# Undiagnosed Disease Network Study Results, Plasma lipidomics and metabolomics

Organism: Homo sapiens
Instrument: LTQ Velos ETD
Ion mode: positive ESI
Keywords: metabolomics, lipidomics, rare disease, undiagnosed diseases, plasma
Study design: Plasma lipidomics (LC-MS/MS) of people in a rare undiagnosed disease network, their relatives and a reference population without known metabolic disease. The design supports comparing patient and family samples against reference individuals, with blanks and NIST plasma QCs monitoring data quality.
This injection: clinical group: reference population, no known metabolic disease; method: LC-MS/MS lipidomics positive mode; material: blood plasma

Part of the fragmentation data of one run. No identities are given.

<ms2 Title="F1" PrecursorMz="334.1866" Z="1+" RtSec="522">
<m_z>99.0648 101.1384 109.1225 113.1007 157.0929 169.0827 171.1574 215.1744 316.2843 317.1785</m_z>
<intensity>22.6 28.2 23.4 27.2 20.8 27.0 30.2 28.2 63.0 100.0</intensity>
</ms2>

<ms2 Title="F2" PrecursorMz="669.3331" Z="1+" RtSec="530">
<m_z>181.0265 245.0945 283.1103 313.1208 369.1835 501.1455 557.2083 613.2708 669.3331</m_z>
<intensity>18.6 7.7 12.7 32.1 100.0 4.2 57.3 93.9 42.2</intensity>
</ms2>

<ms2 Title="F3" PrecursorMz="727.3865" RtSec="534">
<m_z>481.1512 483.2596 597.3372 639.3642 653.3492 667.2682 669.3923 691.5607 709.3884 710.5053</m_z>
<intensity>28.7 23.3 83.2 43.2 25.9 56.8 51.5 29.8 100.0 32.9</intensity>
</ms2>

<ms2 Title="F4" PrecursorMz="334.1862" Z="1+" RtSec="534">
<m_z>109.1034 123.1538 149.1030 157.1359 167.1737 169.1973 171.1627 215.2014 316.3387 317.2708</m_z>
<intensity>23.6 15.5 22.1 19.9 17.2 20.5 29.2 16.1 54.5 100.0</intensity>
</ms2>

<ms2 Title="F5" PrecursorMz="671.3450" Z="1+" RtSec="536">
<m_z>370.1947 558.2816 575.4197 593.3768 613.4159 614.3689 615.3369 621.3830 639.3626 653.4302</m_z>
<intensity>6.4 7.2 20.0 37.8 13.5 100.0 86.3 9.8 19.2 16.0</intensity>
</ms2>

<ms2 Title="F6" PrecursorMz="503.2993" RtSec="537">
<m_z>373.2602 377.2128 443.3287 445.2827 466.7287 467.4251 468.3615 484.4225 485.4145 486.2915</m_z>
<intensity>8.1 12.5 9.6 9.9 7.6 30.8 7.7 13.2 100.0 36.2</intensity>
</ms2>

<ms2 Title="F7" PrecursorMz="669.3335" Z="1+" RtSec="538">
<m_z>181.0264 245.0944 283.1102 313.1207 369.1833 557.2079 613.2703 669.3323</m_z>
<intensity>16.2 7.4 10.7 29.3 100.0 53.7 93.6 42.3</intensity>
</ms2>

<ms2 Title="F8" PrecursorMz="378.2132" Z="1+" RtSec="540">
<m_z>97.0883 99.0239 115.1246 157.0712 195.1489 248.1837 343.2951 359.4327 360.3168 361.3340</m_z>
<intensity>36.3 50.5 32.8 49.4 26.7 29.6 39.9 31.1 91.3 100.0</intensity>
</ms2>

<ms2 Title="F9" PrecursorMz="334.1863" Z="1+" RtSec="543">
<m_z>97.0880 109.1119 115.1432 167.1328 169.1151 171.1037 215.1533 299.1727 316.1698 317.1763</m_z>
<intensity>23.3 18.2 20.4 17.3 25.5 31.6 42.0 20.6 58.1 100.0</intensity>
</ms2>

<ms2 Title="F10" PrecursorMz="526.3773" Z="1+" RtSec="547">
<m_z>184.0551 185.0618 507.4599 508.3978</m_z>
<intensity>27.4 9.0 100.0 40.6</intensity>
</ms2>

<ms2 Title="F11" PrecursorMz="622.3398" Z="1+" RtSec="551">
<m_z>184.1533 459.2459 503.2250 506.3565 562.3663 563.3372 603.5770 604.4902 605.4791</m_z>
<intensity>4.3 4.5 11.4 13.8 100.0 16.0 5.2 10.1 7.9</intensity>
</ms2>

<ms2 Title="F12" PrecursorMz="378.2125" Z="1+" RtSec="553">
<m_z>99.0719 113.0564 115.0751 123.1184 157.0394 248.2108 318.1366 343.2810 360.2500 361.2632</m_z>
<intensity>44.6 28.1 26.9 23.0 34.8 26.3 24.9 29.2 75.7 100.0</intensity>
</ms2>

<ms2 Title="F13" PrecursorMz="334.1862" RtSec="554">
<m_z>97.0472 99.0520 101.0445 113.1136 148.9889 157.1127 171.1790 215.2030 299.2557 317.2014</m_z>
<intensity>32.9 21.9 25.7 22.4 26.7 22.3 27.4 32.0 22.5 100.0</intensity>
</ms2>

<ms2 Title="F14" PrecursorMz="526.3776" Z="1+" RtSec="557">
<m_z>184.0961 185.0651 186.0767 506.4995 507.4410 508.4115 509.3938</m_z>
<intensity>30.2 10.3 5.3 4.0 56.7 100.0 11.5</intensity>
</ms2>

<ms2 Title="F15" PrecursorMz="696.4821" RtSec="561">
<m_z>309.3030 311.2742 636.3104 637.3905 638.4218 661.5987 664.5375 678.6039 679.4855</m_z>
<intensity>8.7 7.0 5.4 8.2 23.0 4.8 100.0 11.6 52.9</intensity>
</ms2>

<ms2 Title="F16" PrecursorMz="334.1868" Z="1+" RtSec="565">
<m_z>97.1333 101.0644 115.1253 149.1625 169.0885 171.0851 215.2474 299.1487 316.2269 317.1648</m_z>
<intensity>23.8 20.1 13.9 13.7 19.3 15.6 18.9 14.6 49.2 100.0</intensity>
</ms2>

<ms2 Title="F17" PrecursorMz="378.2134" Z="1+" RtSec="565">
<m_z>101.1266 112.9736 115.1128 141.1703 157.1543 318.2305 343.2698 359.6573 360.3278 361.2881</m_z>
<intensity>24.7 35.8 22.5 25.0 31.2 23.7 32.2 35.5 58.4 100.0</intensity>
</ms2>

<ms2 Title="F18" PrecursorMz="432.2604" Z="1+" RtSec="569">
<m_z>167.0877 283.2685 345.3074 373.2923 375.3085 387.3799 397.3179 398.2527 415.4256 416.3619</m_z>
<intensity>6.0 8.2 5.9 10.5 7.2 6.4 8.8 5.3 100.0 35.6</intensity>
</ms2>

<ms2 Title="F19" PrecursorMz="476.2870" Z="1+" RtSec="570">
<m_z>301.2546 347.2661 417.3995 419.2564 431.4156 433.3553 441.4131 458.4191 459.3751 460.2750</m_z>
<intensity>8.7 5.4 22.6 6.7 16.1 5.3 30.8 8.6 100.0 27.1</intensity>
</ms2>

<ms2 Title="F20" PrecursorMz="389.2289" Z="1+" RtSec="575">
<m_z>132.1487 149.0508 167.0895 269.2308 279.2076 329.1669 353.2645 361.2479 371.3334 372.2397</m_z>
<intensity>18.1 16.2 19.5 14.4 28.5 15.5 13.8 11.2 100.0 77.0</intensity>
</ms2>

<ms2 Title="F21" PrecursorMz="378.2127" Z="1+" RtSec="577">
<m_z>97.1228 99.0413 113.0592 123.1216 141.0705 157.1219 248.1459 359.3215 360.2735 361.1625</m_z>
<intensity>40.4 57.6 26.9 27.0 34.4 42.5 34.2 40.1 100.0 87.3</intensity>
</ms2>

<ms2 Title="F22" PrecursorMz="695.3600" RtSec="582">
<m_z>184.1544 565.3605 579.3945 607.5070 635.2967 637.4795 659.4431 676.7200 677.4560 678.5703</m_z>
<intensity>27.1 57.1 25.7 30.5 98.3 41.9 72.9 35.0 100.0 35.2</intensity>
</ms2>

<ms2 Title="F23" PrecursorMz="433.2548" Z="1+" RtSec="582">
<m_z>283.3188 313.3255 321.1858 333.2504 373.2735 389.2572 397.3687 398.2451 415.4017 416.2651</m_z>
<intensity>8.5 7.3 7.5 6.2 11.1 6.7 8.1 6.5 100.0 46.4</intensity>
</ms2>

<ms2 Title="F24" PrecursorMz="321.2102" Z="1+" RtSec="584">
<m_z>233.1172 261.0636 263.1738 275.1710 277.2931 279.0901 285.1666 303.2078 304.1666 321.2095</m_z>
<intensity>14.0 25.2 13.0 15.0 6.7 8.3 17.3 100.0 11.1 44.3</intensity>
</ms2>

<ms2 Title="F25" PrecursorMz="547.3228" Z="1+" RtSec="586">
<m_z>417.4096 459.2518 487.3712 489.3808 503.3361 511.5012 512.3981 528.5534 529.4778 530.3946</m_z>
<intensity>12.9 12.5 21.0 12.3 9.7 10.0 8.6 30.2 100.0 36.1</intensity>
</ms2>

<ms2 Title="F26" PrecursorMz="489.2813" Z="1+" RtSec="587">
<m_z>359.1172 401.3303 429.1823 431.2550 445.4087 453.4464 470.5035 471.4008 472.2943 480.8699</m_z>
<intensity>11.4 18.0 22.9 31.1 17.0 11.1 21.6 100.0 37.1 33.3</intensity>
</ms2>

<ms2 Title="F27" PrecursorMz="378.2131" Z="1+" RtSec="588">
<m_z>97.0409 99.0784 111.1200 113.1093 115.0898 157.1483 248.2248 318.1425 360.2701 361.1806</m_z>
<intensity>34.3 53.0 27.2 35.8 26.1 46.2 23.9 29.3 100.0 96.5</intensity>
</ms2>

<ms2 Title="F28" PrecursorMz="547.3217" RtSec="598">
<m_z>417.2046 433.3446 487.2778 489.3016 503.4442 511.3839 512.3318 528.7212 529.4542 530.3541</m_z>
<intensity>13.7 7.7 19.8 12.6 9.3 14.2 8.7 56.0 100.0 42.9</intensity>
</ms2>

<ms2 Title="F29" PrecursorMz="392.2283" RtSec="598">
<m_z>97.0887 113.1407 149.0629 150.0096 157.1194 279.3303 280.1715 357.2478 374.3295 375.2296</m_z>
<intensity>24.0 33.9 46.9 22.3 25.4 26.3 47.4 33.6 78.7 100.0</intensity>
</ms2>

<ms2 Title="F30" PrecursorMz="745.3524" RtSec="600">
<m_z>123.0419 133.0861 184.0734 280.2336 374.1977 387.1479 562.4141 575.1851 631.2354 687.2987</m_z>
<intensity>7.4 13.2 20.7 5.8 6.2 7.6 9.3 5.3 61.4 100.0</intensity>
</ms2>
